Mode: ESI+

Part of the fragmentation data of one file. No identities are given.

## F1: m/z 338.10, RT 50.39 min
M/Z	int
233.038	960
234.028	213
338.100	1000
